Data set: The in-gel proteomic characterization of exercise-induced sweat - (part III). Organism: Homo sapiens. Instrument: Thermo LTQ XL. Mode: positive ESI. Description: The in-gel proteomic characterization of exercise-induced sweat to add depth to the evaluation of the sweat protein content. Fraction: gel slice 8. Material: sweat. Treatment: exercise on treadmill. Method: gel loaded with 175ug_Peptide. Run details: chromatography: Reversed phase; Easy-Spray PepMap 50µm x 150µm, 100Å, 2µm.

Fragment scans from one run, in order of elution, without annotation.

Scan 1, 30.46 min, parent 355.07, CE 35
261.04 [27] | 267.02 [999] | 284.47 [58] | 285.11 [70] | 311.06 [43] | 313.04 [17] | 313.94 [22] | 318.89 [39] | 327.13 [19] | 334.88 [35] | 336.87 [470] | 337.91 [49] | 338.95 [51] | 354.82 [50]

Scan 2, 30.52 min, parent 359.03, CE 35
265.11 [49] | 270.01 [90] | 313.08 [54] | 315.03 [76] | 318.06 [57] | 323.02 [64] | 326.81 [61] | 330.16 [58] | 330.95 [62] | 338.85 [105] | 340.46 [401] | 341.07 [999] | 341.96 [65] | 358.81 [137]

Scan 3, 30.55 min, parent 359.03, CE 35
175.01 [36] | 265.06 [43] | 269.06 [36] | 270.01 [46] | 313.07 [45] | 315.11 [60] | 317.88 [44] | 323.18 [84] | 326.99 [48] | 338.93 [49] | 340.20 [143] | 340.98 [999] | 342.14 [80] | 359.03 [58]

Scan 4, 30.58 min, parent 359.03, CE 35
264.72 [35] | 268.97 [61] | 270.04 [38] | 271.16 [33] | 313.01 [56] | 315.00 [82] | 317.90 [47] | 322.99 [51] | 331.16 [50] | 339.01 [44] | 340.24 [161] | 341.05 [999] | 341.98 [65] | 358.64 [67]

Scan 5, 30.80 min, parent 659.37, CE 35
366.27 [99] | 371.86 [142] | 401.31 [999] | 545.00 [187] | 564.92 [95] | 597.28 [103] | 612.98 [93] | 615.59 [104] | 620.86 [87] | 622.61 [144] | 623.37 [133] | 638.88 [101] | 640.44 [306] | 641.35 [964]

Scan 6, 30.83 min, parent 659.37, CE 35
271.36 [73] | 366.33 [63] | 371.99 [181] | 384.29 [60] | 401.34 [999] | 485.04 [56] | 545.03 [74] | 597.51 [86] | 615.37 [208] | 622.87 [148] | 638.98 [83] | 640.26 [63] | 640.90 [328] | 641.56 [335]

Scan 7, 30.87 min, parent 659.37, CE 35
271.33 [44] | 366.44 [58] | 371.95 [202] | 384.40 [46] | 401.36 [999] | 499.36 [39] | 544.95 [39] | 597.34 [106] | 614.94 [41] | 615.57 [74] | 623.20 [114] | 638.90 [36] | 640.57 [153] | 641.47 [333]

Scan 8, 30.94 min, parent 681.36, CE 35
507.09 [51] | 525.34 [351] | 566.82 [137] | 619.36 [69] | 621.50 [199] | 634.90 [79] | 637.18 [108] | 638.00 [46] | 642.96 [43] | 644.86 [159] | 645.74 [47] | 660.98 [68] | 662.18 [81] | 663.31 [999]

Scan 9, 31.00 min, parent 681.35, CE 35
507.13 [43] | 525.46 [321] | 544.99 [44] | 566.89 [164] | 587.95 [75] | 617.15 [75] | 619.11 [97] | 621.48 [157] | 634.95 [51] | 637.39 [105] | 645.10 [260] | 660.97 [60] | 662.66 [371] | 663.48 [999]

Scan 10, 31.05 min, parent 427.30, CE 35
266.99 [23] | 332.95 [45] | 351.90 [26] | 366.36 [22] | 367.19 [107] | 382.44 [27] | 383.15 [46] | 384.12 [60] | 390.95 [51] | 398.63 [39] | 406.96 [30] | 408.66 [218] | 409.31 [999] | 410.12 [97]

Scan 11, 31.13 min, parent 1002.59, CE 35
665.38 [99] | 683.37 [108] | 764.51 [200] | 782.37 [435] | 796.33 [262] | 800.34 [555] | 814.40 [187] | 877.40 [449] | 888.05 [104] | 895.44 [710] | 913.47 [999] | 966.25 [192] | 983.61 [140] | 984.41 [508]

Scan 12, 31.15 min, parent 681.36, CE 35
525.27 [345] | 544.80 [69] | 566.97 [228] | 584.65 [72] | 587.48 [60] | 619.26 [92] | 621.46 [99] | 635.19 [52] | 637.12 [98] | 645.13 [235] | 660.77 [99] | 662.49 [243] | 663.25 [999] | 664.26 [109]

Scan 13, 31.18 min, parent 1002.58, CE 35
683.39 [83] | 764.24 [186] | 778.50 [89] | 782.41 [375] | 783.46 [93] | 796.28 [225] | 800.45 [549] | 814.56 [201] | 877.46 [413] | 895.49 [718] | 896.54 [100] | 913.49 [999] | 966.35 [158] | 984.56 [244]

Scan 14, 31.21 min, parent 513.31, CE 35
175.11 [86] | 268.12 [63] | 311.18 [76] | 339.32 [84] | 398.86 [120] | 419.24 [100] | 453.37 [121] | 469.02 [74] | 476.93 [154] | 478.10 [59] | 493.03 [128] | 494.29 [139] | 495.11 [999] | 496.41 [269]

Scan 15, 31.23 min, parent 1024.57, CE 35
723.65 [162] | 840.60 [133] | 907.65 [731] | 909.72 [184] | 935.52 [228] | 953.65 [953] | 962.61 [191] | 980.09 [231] | 980.72 [999] | 987.93 [110] | 994.62 [145] | 1005.37 [135] | 1006.52 [918] | 1007.46 [131]

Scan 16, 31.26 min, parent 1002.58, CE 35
683.25 [123] | 701.47 [94] | 729.41 [84] | 764.39 [237] | 782.38 [366] | 796.32 [204] | 800.50 [517] | 814.38 [265] | 877.35 [420] | 895.43 [821] | 912.92 [168] | 913.54 [999] | 966.41 [155] | 984.40 [423]

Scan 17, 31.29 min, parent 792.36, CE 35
447.27 [171] | 583.32 [65] | 600.34 [58] | 601.27 [63] | 631.27 [210] | 648.41 [121] | 677.83 [106] | 746.07 [67] | 755.63 [69] | 756.49 [132] | 757.57 [75] | 773.72 [171] | 774.39 [999] | 775.40 [290]

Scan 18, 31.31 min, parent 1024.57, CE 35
723.59 [139] | 812.37 [109] | 822.33 [110] | 840.58 [96] | 907.65 [578] | 909.58 [261] | 935.64 [171] | 953.13 [195] | 953.79 [886] | 962.73 [180] | 980.60 [951] | 1005.93 [282] | 1006.75 [999] | 1007.74 [98]

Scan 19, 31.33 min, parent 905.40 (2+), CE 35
447.34 [157] | 648.47 [119] | 705.42 [327] | 774.52 [93] | 790.73 [94] | 791.78 [120] | 792.46 [626] | 869.18 [225] | 870.42 [108] | 886.88 [307] | 887.52 [999] | 888.46 [190] | 1000.43 [282] | 1018.48 [156]

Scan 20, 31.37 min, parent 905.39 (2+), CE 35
648.44 [139] | 705.33 [333] | 706.44 [125] | 774.32 [91] | 791.26 [125] | 792.42 [655] | 793.45 [129] | 869.10 [98] | 869.72 [101] | 870.41 [103] | 887.39 [999] | 888.38 [420] | 1000.39 [206] | 1018.53 [118]

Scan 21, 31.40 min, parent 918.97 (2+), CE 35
361.35 [223] | 658.39 [306] | 786.10 [155] | 804.87 [161] | 858.78 [149] | 874.12 [281] | 892.61 [196] | 900.38 [999] | 901.24 [665] | 1015.56 [162] | 1102.63 [347] | 1179.25 [211] | 1476.62 [350] | 1690.78 [160]

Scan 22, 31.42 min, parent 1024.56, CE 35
723.65 [112] | 907.68 [525] | 909.90 [144] | 935.74 [139] | 953.59 [566] | 979.63 [140] | 980.48 [420] | 987.90 [162] | 989.78 [124] | 994.45 [107] | 1001.78 [91] | 1005.55 [210] | 1006.56 [999] | 1008.30 [97]

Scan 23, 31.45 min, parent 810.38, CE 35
447.27 [163] | 673.96 [98] | 676.43 [672] | 677.58 [176] | 695.88 [403] | 717.06 [87] | 752.97 [92] | 763.85 [179] | 766.00 [100] | 771.99 [122] | 774.04 [364] | 789.86 [142] | 791.69 [999] | 792.60 [517]

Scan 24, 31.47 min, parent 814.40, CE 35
513.35 [999] | 682.22 [116] | 699.35 [101] | 700.07 [250] | 751.08 [69] | 767.91 [136] | 768.92 [72] | 769.85 [79] | 775.84 [77] | 777.94 [305] | 793.86 [117] | 795.25 [145] | 795.97 [645] | 797.07 [130]

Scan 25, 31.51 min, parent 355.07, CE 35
261.01 [30] | 267.04 [999] | 284.30 [35] | 284.97 [124] | 309.17 [25] | 311.04 [36] | 313.88 [22] | 327.13 [25] | 334.90 [35] | 336.45 [137] | 337.05 [381] | 338.01 [39] | 339.13 [30] | 354.86 [46]

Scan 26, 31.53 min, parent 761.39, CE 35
244.05 [147] | 387.13 [147] | 404.88 [188] | 646.81 [321] | 701.75 [85] | 714.79 [105] | 717.02 [115] | 717.99 [129] | 724.77 [313] | 726.06 [76] | 740.92 [128] | 742.32 [136] | 743.07 [999] | 744.09 [126]

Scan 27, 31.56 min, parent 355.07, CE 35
240.74 [24] | 260.95 [32] | 267.00 [999] | 268.99 [18] | 284.82 [99] | 308.99 [28] | 311.01 [33] | 314.00 [30] | 318.88 [32] | 334.92 [32] | 336.92 [490] | 338.00 [50] | 339.14 [35] | 355.06 [33]

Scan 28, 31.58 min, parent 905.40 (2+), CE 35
447.37 [97] | 705.47 [193] | 790.42 [93] | 791.15 [214] | 792.46 [589] | 858.97 [124] | 861.32 [88] | 868.79 [122] | 869.64 [159] | 886.85 [682] | 887.54 [999] | 888.54 [119] | 1000.51 [142] | 1018.54 [95]

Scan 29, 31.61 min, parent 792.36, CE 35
447.37 [67] | 583.29 [53] | 631.31 [81] | 655.92 [57] | 677.83 [194] | 730.31 [95] | 745.67 [109] | 748.63 [70] | 755.77 [175] | 756.45 [97] | 771.93 [129] | 773.28 [99] | 774.19 [999] | 775.66 [159]

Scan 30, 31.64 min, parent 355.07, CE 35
267.10 [999] | 268.86 [29] | 284.81 [137] | 309.14 [24] | 310.78 [61] | 312.17 [23] | 313.80 [25] | 327.16 [33] | 334.73 [30] | 336.31 [93] | 337.01 [398] | 337.84 [47] | 338.96 [48] | 354.99 [33]

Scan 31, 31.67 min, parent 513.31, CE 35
175.13 [111] | 268.04 [77] | 339.20 [133] | 398.93 [87] | 419.10 [91] | 451.17 [90] | 453.25 [116] | 469.07 [107] | 477.06 [125] | 479.46 [85] | 493.00 [147] | 494.39 [190] | 495.06 [999] | 496.16 [485]

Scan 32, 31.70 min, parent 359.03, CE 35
175.14 [35] | 265.11 [42] | 270.08 [56] | 314.50 [45] | 315.17 [40] | 323.12 [39] | 327.05 [37] | 329.02 [37] | 330.19 [33] | 331.20 [40] | 339.04 [70] | 340.88 [999] | 342.04 [56] | 359.06 [45]

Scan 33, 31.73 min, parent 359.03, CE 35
268.93 [54] | 269.99 [84] | 313.22 [46] | 314.45 [42] | 315.15 [65] | 317.87 [51] | 323.09 [59] | 326.90 [42] | 329.23 [48] | 338.95 [84] | 340.26 [209] | 341.04 [999] | 342.17 [85] | 358.92 [67]

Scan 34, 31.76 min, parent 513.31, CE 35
268.02 [96] | 311.23 [149] | 339.11 [141] | 399.06 [110] | 419.02 [169] | 453.17 [135] | 468.90 [137] | 477.07 [165] | 477.99 [87] | 479.24 [100] | 493.00 [121] | 494.47 [347] | 495.12 [999] | 496.23 [626]

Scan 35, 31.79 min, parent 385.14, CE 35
207.19 [16] | 290.91 [32] | 339.35 [18] | 340.21 [15] | 341.13 [29] | 342.06 [32] | 344.01 [32] | 349.12 [63] | 357.05 [32] | 365.17 [19] | 366.37 [113] | 367.10 [999] | 368.14 [43] | 385.09 [49]

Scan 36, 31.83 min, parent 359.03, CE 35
175.13 [50] | 265.11 [48] | 270.09 [55] | 312.59 [42] | 314.81 [104] | 323.07 [54] | 326.94 [60] | 329.19 [42] | 330.96 [75] | 338.97 [105] | 340.44 [355] | 341.07 [999] | 342.01 [97] | 358.85 [87]

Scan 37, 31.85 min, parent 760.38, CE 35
319.27 [152] | 461.36 [187] | 576.33 [143] | 623.65 [139] | 645.78 [335] | 646.47 [115] | 715.46 [100] | 716.47 [121] | 717.24 [99] | 721.97 [116] | 724.00 [329] | 739.92 [112] | 741.79 [999] | 742.88 [519]

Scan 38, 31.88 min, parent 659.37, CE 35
371.88 [131] | 400.85 [85] | 401.48 [999] | 522.89 [89] | 544.98 [254] | 597.37 [142] | 612.98 [95] | 614.83 [114] | 615.65 [142] | 623.04 [228] | 638.96 [172] | 640.31 [198] | 641.03 [792] | 641.92 [328]

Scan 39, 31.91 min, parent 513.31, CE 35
268.11 [111] | 339.20 [93] | 399.10 [93] | 419.27 [79] | 449.00 [61] | 453.23 [121] | 466.90 [72] | 468.94 [84] | 476.93 [164] | 478.00 [70] | 493.08 [102] | 494.42 [198] | 495.06 [999] | 496.12 [421]

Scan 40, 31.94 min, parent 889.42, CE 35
411.04 [49] | 461.33 [118] | 576.41 [50] | 743.07 [60] | 753.05 [62] | 774.73 [187] | 775.72 [88] | 825.75 [57] | 844.19 [50] | 850.99 [58] | 852.76 [128] | 869.06 [87] | 870.35 [360] | 871.29 [999]

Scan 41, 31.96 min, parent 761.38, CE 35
405.02 [90] | 461.28 [98] | 646.87 [303] | 667.75 [81] | 701.18 [97] | 702.11 [107] | 714.78 [106] | 722.68 [76] | 724.79 [187] | 725.48 [164] | 740.88 [133] | 741.83 [117] | 742.96 [999] | 744.01 [191]

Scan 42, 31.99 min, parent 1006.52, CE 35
389.23 [115] | 488.34 [154] | 557.06 [85] | 656.28 [381] | 670.42 [114] | 674.32 [102] | 688.41 [136] | 725.27 [147] | 820.46 [999] | 838.32 [408] | 856.47 [183] | 874.42 [89] | 988.26 [73] | 989.22 [105]

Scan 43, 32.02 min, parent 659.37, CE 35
372.19 [101] | 401.39 [679] | 523.07 [60] | 544.95 [226] | 564.93 [137] | 597.33 [139] | 600.10 [58] | 614.35 [55] | 615.42 [165] | 620.97 [61] | 623.08 [236] | 638.95 [82] | 640.24 [97] | 641.18 [999]

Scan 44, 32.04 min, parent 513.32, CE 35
175.18 [137] | 311.20 [83] | 339.27 [135] | 398.98 [148] | 419.00 [130] | 420.02 [67] | 453.23 [131] | 467.94 [73] | 468.88 [110] | 476.92 [180] | 479.41 [84] | 493.00 [129] | 494.93 [999] | 496.21 [476]

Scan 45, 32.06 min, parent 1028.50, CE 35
868.59 [61] | 896.46 [34] | 913.48 [25] | 914.59 [49] | 939.60 [36] | 981.68 [19] | 983.47 [19] | 984.57 [14] | 991.12 [13] | 993.43 [22] | 998.30 [22] | 1009.46 [40] | 1010.97 [242] | 1011.61 [999]

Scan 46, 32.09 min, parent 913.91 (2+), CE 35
447.26 [126] | 676.41 [112] | 704.35 [115] | 722.47 [121] | 791.40 [380] | 799.02 [111] | 809.35 [455] | 847.44 [185] | 877.54 [129] | 887.00 [163] | 895.78 [999] | 896.50 [225] | 1000.45 [489] | 1018.33 [252]

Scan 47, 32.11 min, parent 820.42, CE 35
389.22 [304] | 488.28 [124] | 571.20 [184] | 670.36 [821] | 688.21 [288] | 705.92 [359] | 727.08 [102] | 773.65 [151] | 783.82 [358] | 799.80 [164] | 800.81 [157] | 801.77 [999] | 802.63 [666] | 803.48 [282]

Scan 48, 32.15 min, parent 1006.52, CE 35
389.17 [125] | 488.23 [105] | 656.32 [419] | 670.31 [147] | 688.41 [129] | 725.28 [143] | 803.50 [102] | 820.33 [999] | 837.90 [100] | 838.51 [342] | 856.45 [249] | 874.52 [103] | 988.53 [101] | 989.54 [98]

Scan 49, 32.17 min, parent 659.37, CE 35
372.00 [149] | 401.38 [812] | 544.89 [167] | 565.11 [96] | 566.09 [92] | 582.87 [81] | 597.14 [116] | 612.83 [108] | 615.48 [162] | 623.13 [222] | 638.88 [99] | 640.22 [123] | 641.09 [999] | 642.05 [180]

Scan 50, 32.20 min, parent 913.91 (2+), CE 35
447.37 [190] | 722.52 [138] | 791.58 [238] | 799.09 [170] | 799.82 [139] | 809.43 [505] | 847.33 [209] | 877.89 [159] | 887.56 [130] | 894.65 [218] | 895.77 [999] | 896.66 [294] | 1000.28 [344] | 1018.46 [174]

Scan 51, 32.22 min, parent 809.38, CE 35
447.32 [359] | 672.99 [41] | 676.35 [999] | 694.91 [127] | 748.99 [77] | 758.89 [44] | 763.03 [123] | 764.26 [45] | 770.89 [60] | 772.89 [107] | 773.78 [54] | 789.04 [70] | 790.82 [568] | 791.64 [397]

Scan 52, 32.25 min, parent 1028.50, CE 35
868.51 [46] | 896.52 [38] | 913.69 [56] | 914.55 [54] | 939.29 [45] | 981.83 [23] | 991.69 [44] | 992.98 [31] | 997.91 [41] | 998.75 [35] | 1001.15 [23] | 1007.47 [22] | 1009.67 [68] | 1011.48 [999]

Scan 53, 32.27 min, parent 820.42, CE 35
488.39 [128] | 571.18 [124] | 670.42 [518] | 684.06 [161] | 688.15 [199] | 705.86 [496] | 760.40 [125] | 773.65 [353] | 781.82 [150] | 783.98 [342] | 800.04 [141] | 801.74 [999] | 802.52 [491] | 803.32 [303]

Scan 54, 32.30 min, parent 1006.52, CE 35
389.29 [126] | 488.23 [113] | 656.42 [429] | 670.30 [150] | 688.34 [138] | 725.27 [119] | 803.39 [78] | 820.40 [999] | 838.27 [358] | 856.37 [191] | 874.18 [90] | 987.73 [105] | 988.60 [135] | 989.46 [70]

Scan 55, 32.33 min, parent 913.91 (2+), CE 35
447.22 [222] | 777.64 [277] | 791.55 [276] | 798.83 [379] | 799.90 [419] | 809.39 [533] | 838.27 [191] | 877.20 [218] | 878.19 [227] | 887.25 [195] | 894.87 [460] | 895.53 [910] | 896.25 [999] | 1000.45 [335]

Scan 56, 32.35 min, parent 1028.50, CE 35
868.50 [72] | 896.44 [47] | 913.99 [102] | 914.77 [34] | 939.52 [52] | 963.93 [30] | 965.98 [42] | 981.83 [40] | 982.83 [24] | 992.04 [35] | 1009.17 [47] | 1010.09 [148] | 1010.87 [98] | 1011.62 [999]

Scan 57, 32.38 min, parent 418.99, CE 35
324.30 [68] | 325.15 [125] | 330.12 [46] | 363.12 [47] | 374.07 [56] | 375.04 [133] | 383.08 [92] | 390.22 [47] | 398.97 [50] | 400.12 [416] | 401.01 [999] | 402.20 [53] | 402.97 [49] | 419.07 [123]

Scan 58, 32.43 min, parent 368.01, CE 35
264.94 [98] | 266.01 [85] | 311.07 [78] | 323.46 [76] | 324.28 [81] | 326.38 [66] | 327.04 [272] | 331.87 [92] | 339.17 [82] | 340.37 [67] | 349.04 [905] | 349.98 [999] | 351.02 [177] | 368.07 [132]

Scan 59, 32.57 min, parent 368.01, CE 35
265.04 [119] | 266.10 [94] | 307.01 [81] | 323.19 [88] | 324.15 [144] | 325.26 [78] | 326.99 [251] | 332.04 [86] | 339.28 [133] | 340.14 [102] | 349.23 [999] | 350.07 [750] | 350.95 [149] | 367.99 [93]

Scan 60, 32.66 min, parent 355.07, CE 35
261.00 [21] | 267.06 [999] | 268.99 [20] | 284.27 [24] | 285.05 [88] | 311.01 [21] | 313.93 [18] | 327.16 [30] | 334.93 [19] | 336.29 [98] | 337.01 [317] | 338.08 [42] | 338.97 [32] | 355.02 [30]

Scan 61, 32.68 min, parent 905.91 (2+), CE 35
631.48 [115] | 706.26 [93] | 791.52 [172] | 792.37 [213] | 793.48 [268] | 860.52 [85] | 869.00 [107] | 869.76 [138] | 885.99 [95] | 887.26 [999] | 888.20 [631] | 889.42 [83] | 1000.56 [104] | 1018.35 [95]

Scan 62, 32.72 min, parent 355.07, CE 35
260.91 [23] | 267.02 [999] | 283.13 [20] | 284.88 [138] | 309.13 [18] | 311.08 [53] | 313.40 [24] | 319.01 [28] | 327.04 [26] | 336.34 [121] | 337.06 [415] | 338.08 [33] | 339.19 [30] | 354.75 [29]

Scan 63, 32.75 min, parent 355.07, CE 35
260.96 [23] | 267.09 [999] | 269.08 [24] | 284.77 [120] | 309.14 [27] | 311.04 [59] | 313.97 [24] | 326.11 [23] | 327.15 [52] | 336.31 [132] | 337.03 [345] | 338.02 [43] | 339.12 [43] | 354.83 [44]

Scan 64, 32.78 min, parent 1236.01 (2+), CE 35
730.19 [160] | 801.07 [75] | 1010.32 [137] | 1019.35 [999] | 1020.27 [77] | 1199.42 [87] | 1215.11 [84] | 1217.02 [96] | 1217.86 [82] | 1218.57 [95] | 1510.69 [383] | 1511.76 [286] | 1512.57 [84] | 1668.82 [97]

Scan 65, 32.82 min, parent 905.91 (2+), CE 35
705.51 [110] | 791.27 [182] | 792.17 [336] | 793.40 [132] | 862.08 [120] | 869.62 [173] | 884.91 [165] | 886.19 [145] | 887.02 [582] | 887.69 [999] | 888.69 [187] | 889.70 [165] | 895.89 [135] | 1000.42 [127]

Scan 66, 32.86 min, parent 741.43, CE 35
605.01 [134] | 626.85 [295] | 646.99 [84] | 681.36 [216] | 697.69 [113] | 704.88 [249] | 705.72 [111] | 706.69 [85] | 710.91 [84] | 719.65 [123] | 720.98 [145] | 722.86 [999] | 723.81 [577] | 724.53 [610]

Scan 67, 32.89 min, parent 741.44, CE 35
605.02 [109] | 626.97 [306] | 646.83 [152] | 664.49 [117] | 681.26 [138] | 694.87 [135] | 702.65 [118] | 704.88 [232] | 706.12 [126] | 707.45 [217] | 720.93 [181] | 722.82 [999] | 723.77 [716] | 724.56 [770]

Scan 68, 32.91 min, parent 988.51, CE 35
389.17 [242] | 656.39 [381] | 674.21 [133] | 802.40 [999] | 838.23 [290] | 856.46 [237] | 873.65 [153] | 874.30 [211] | 951.75 [164] | 952.82 [130] | 957.15 [158] | 962.80 [220] | 969.65 [671] | 970.53 [430]

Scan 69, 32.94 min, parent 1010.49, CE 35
569.37 [107] | 668.43 [140] | 755.48 [106] | 824.55 [125] | 896.89 [178] | 962.67 [147] | 964.78 [132] | 965.92 [102] | 980.57 [913] | 981.61 [406] | 992.52 [999] | 993.42 [936] | 994.59 [178] | 995.95 [120]

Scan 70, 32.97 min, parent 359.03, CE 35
269.26 [49] | 270.09 [46] | 313.39 [36] | 314.29 [48] | 315.03 [80] | 318.00 [38] | 323.21 [65] | 327.05 [44] | 331.12 [57] | 339.25 [70] | 340.28 [211] | 340.98 [999] | 341.92 [65] | 358.95 [60]

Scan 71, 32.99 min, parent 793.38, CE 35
447.25 [176] | 584.17 [81] | 602.28 [94] | 649.53 [116] | 678.93 [193] | 731.27 [125] | 747.36 [77] | 749.33 [116] | 757.15 [308] | 758.40 [108] | 774.83 [577] | 775.46 [999] | 776.40 [504] | 784.09 [73]

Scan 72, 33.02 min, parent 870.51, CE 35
381.18 [111] | 450.22 [184] | 468.21 [160] | 755.59 [183] | 756.32 [173] | 757.07 [112] | 823.93 [114] | 826.09 [118] | 826.71 [186] | 833.70 [151] | 834.49 [151] | 840.73 [138] | 852.01 [999] | 852.75 [371]

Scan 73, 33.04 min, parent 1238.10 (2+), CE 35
692.41 [172] | 907.56 [149] | 993.69 [174] | 1080.56 [242] | 1089.36 [221] | 1090.32 [166] | 1107.43 [265] | 1181.58 [512] | 1219.57 [192] | 1220.32 [189] | 1367.63 [999] | 1368.76 [440] | 1567.83 [499] | 1568.78 [265]

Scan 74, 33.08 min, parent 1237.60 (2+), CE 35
692.44 [148] | 906.41 [171] | 1080.33 [148] | 1089.44 [171] | 1107.48 [205] | 1181.60 [378] | 1219.78 [399] | 1220.72 [161] | 1367.74 [999] | 1368.69 [442] | 1466.54 [180] | 1567.66 [356] | 1568.75 [295] | 1955.04 [162]

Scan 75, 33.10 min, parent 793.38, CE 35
584.40 [109] | 649.26 [119] | 656.83 [120] | 679.01 [156] | 731.25 [183] | 732.54 [123] | 746.49 [106] | 757.09 [446] | 758.34 [180] | 763.22 [130] | 772.85 [127] | 774.81 [990] | 775.55 [999] | 776.52 [616]

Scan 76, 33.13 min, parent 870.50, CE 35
450.34 [122] | 468.15 [133] | 755.72 [260] | 756.37 [166] | 757.00 [108] | 816.30 [104] | 823.87 [163] | 825.07 [144] | 826.57 [246] | 834.05 [302] | 848.55 [147] | 850.30 [188] | 851.63 [604] | 852.58 [999]

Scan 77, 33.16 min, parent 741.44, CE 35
386.15 [55] | 514.20 [65] | 531.36 [74] | 567.34 [88] | 584.34 [49] | 626.97 [93] | 664.40 [115] | 681.45 [160] | 705.17 [64] | 706.43 [100] | 707.45 [205] | 722.61 [157] | 723.52 [374] | 724.50 [999]

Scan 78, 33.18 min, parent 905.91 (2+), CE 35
447.35 [115] | 706.43 [298] | 775.06 [103] | 791.86 [233] | 792.65 [287] | 793.52 [515] | 794.56 [145] | 859.67 [146] | 860.44 [99] | 869.69 [173] | 887.58 [974] | 888.51 [999] | 889.50 [197] | 1000.49 [267]

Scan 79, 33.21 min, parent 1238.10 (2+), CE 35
692.44 [381] | 907.16 [202] | 993.55 [316] | 1080.45 [311] | 1107.46 [335] | 1181.60 [890] | 1194.81 [227] | 1210.64 [190] | 1219.51 [844] | 1367.74 [999] | 1368.73 [336] | 1533.35 [194] | 1567.52 [271] | 1954.58 [194]

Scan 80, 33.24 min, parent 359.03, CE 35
264.86 [69] | 270.04 [52] | 271.01 [34] | 313.05 [43] | 315.08 [94] | 317.83 [44] | 323.23 [66] | 327.08 [36] | 330.13 [60] | 338.97 [79] | 340.26 [238] | 341.03 [999] | 342.10 [88] | 358.98 [96]

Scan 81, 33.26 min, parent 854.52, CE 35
531.42 [81] | 558.31 [89] | 610.38 [164] | 680.50 [158] | 697.35 [285] | 698.37 [134] | 726.02 [116] | 782.35 [132] | 794.43 [215] | 819.75 [135] | 820.56 [168] | 836.08 [252] | 836.81 [999] | 837.64 [825]

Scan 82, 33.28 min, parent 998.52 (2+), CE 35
741.51 [999] | 742.55 [185] | 791.94 [102] | 854.57 [256] | 953.65 [105] | 980.39 [280] | 981.17 [157] | 1024.52 [178] | 1095.70 [355] | 1096.70 [113] | 1123.33 [120] | 1210.83 [130] | 1422.84 [190] | 1423.86 [99]

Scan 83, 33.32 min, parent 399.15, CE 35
213.12 [480] | 266.01 [96] | 284.22 [171] | 302.03 [159] | 312.16 [76] | 327.41 [123] | 328.09 [959] | 353.23 [233] | 355.03 [121] | 363.02 [73] | 371.03 [999] | 380.31 [203] | 381.10 [917] | 381.99 [129]

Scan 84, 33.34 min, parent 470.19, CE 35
213.09 [128] | 257.95 [132] | 309.13 [205] | 328.05 [999] | 337.08 [139] | 353.03 [77] | 355.08 [116] | 381.13 [162] | 399.22 [80] | 424.06 [156] | 442.19 [230] | 451.40 [125] | 452.16 [875] | 453.20 [104]

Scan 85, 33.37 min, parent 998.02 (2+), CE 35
712.08 [101] | 741.49 [999] | 742.46 [239] | 792.18 [180] | 854.59 [292] | 933.74 [109] | 953.28 [120] | 980.59 [409] | 1024.79 [135] | 1095.68 [290] | 1096.72 [112] | 1210.71 [168] | 1422.83 [170] | 1423.87 [166]

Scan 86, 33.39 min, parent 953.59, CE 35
471.34 [85] | 550.37 [85] | 664.43 [106] | 681.36 [210] | 707.35 [155] | 724.50 [310] | 741.39 [160] | 839.00 [68] | 909.71 [70] | 919.64 [79] | 934.07 [83] | 934.91 [171] | 935.55 [308] | 936.69 [999]

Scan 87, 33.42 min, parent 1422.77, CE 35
741.70 [52] | 1078.56 [173] | 1095.21 [135] | 1095.84 [999] | 1193.50 [134] | 1194.10 [43] | 1210.77 [918] | 1248.80 [69] | 1362.42 [44] | 1387.73 [59] | 1388.77 [68] | 1393.71 [59] | 1404.73 [424] | 1405.87 [420]

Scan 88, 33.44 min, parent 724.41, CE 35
609.84 [305] | 610.81 [195] | 651.40 [176] | 664.58 [418] | 679.66 [119] | 680.70 [215] | 681.54 [834] | 688.01 [258] | 689.29 [141] | 690.37 [163] | 694.11 [123] | 705.91 [992] | 706.77 [999] | 707.53 [765]

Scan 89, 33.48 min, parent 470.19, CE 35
213.11 [84] | 257.98 [68] | 309.13 [136] | 328.16 [548] | 336.85 [65] | 355.11 [96] | 381.06 [164] | 424.24 [124] | 425.56 [67] | 427.00 [63] | 434.12 [106] | 442.18 [128] | 451.26 [127] | 452.22 [999]

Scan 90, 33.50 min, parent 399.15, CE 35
213.07 [177] | 266.26 [71] | 284.03 [86] | 305.07 [78] | 312.00 [67] | 327.21 [87] | 328.12 [454] | 353.12 [142] | 355.09 [156] | 363.21 [76] | 371.03 [482] | 380.38 [494] | 381.13 [999] | 398.88 [80]

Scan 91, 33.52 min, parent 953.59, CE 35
471.26 [100] | 681.38 [130] | 707.48 [259] | 724.55 [420] | 741.44 [265] | 838.98 [188] | 906.79 [140] | 931.01 [161] | 932.11 [115] | 933.05 [114] | 934.74 [338] | 935.73 [596] | 936.61 [999] | 940.89 [129]
